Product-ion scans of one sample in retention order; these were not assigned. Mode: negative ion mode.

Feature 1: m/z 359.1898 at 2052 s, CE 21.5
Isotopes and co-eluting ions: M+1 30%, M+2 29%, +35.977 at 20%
70.102	93
112.984	46
220.244	20
233.164	100
295.182	58
315.743	20

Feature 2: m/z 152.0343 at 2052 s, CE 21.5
78.958	3
108.044	7
122.036	3
152.034	100

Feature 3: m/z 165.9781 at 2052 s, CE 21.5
74.082	2
105.923	2
122.060	4
145.143	3
156.028	3
165.978	100

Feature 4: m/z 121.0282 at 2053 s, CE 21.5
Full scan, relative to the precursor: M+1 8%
50.204	2
70.610	12
73.574	2
94.028	5
121.028	100

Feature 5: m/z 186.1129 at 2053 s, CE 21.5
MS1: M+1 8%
70.883	6
70.887	3
112.984	3
125.096	64
142.897	11
158.892	21
168.103	2
186.113	100

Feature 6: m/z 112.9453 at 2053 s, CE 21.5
68.994	100

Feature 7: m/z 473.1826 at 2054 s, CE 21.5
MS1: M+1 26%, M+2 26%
68.994	10
70.953	15
96.875	4
112.984	100
262.006	4

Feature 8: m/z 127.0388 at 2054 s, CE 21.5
83.049	100
127.039	62

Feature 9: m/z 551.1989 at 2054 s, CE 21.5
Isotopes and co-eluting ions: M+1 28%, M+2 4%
68.994	11
112.984	100

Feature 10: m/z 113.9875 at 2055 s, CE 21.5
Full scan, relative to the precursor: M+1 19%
57.033	3
59.049	5
68.994	100
69.998	86
113.988	17

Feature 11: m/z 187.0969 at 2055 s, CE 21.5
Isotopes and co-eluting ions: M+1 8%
59.012	2
99.924	3
115.919	2
116.927	2
125.060	2
125.096	48
126.099	3
142.897	10
143.070	2
143.106	2
143.898	15
158.892	15
159.893	18
169.086	3
187.097	100

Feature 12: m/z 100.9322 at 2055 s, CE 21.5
57.033	4
100.932	100

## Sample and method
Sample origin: Solanum lycopersicum
Mass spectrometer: Thermo Q Exactive Plus Orbitrap
Strain: Moneymaker
Extract: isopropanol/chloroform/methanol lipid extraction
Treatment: hypoxia (48 h waterlogging)
Material: roots
Method: C30 reversed phase, negative mode
Sample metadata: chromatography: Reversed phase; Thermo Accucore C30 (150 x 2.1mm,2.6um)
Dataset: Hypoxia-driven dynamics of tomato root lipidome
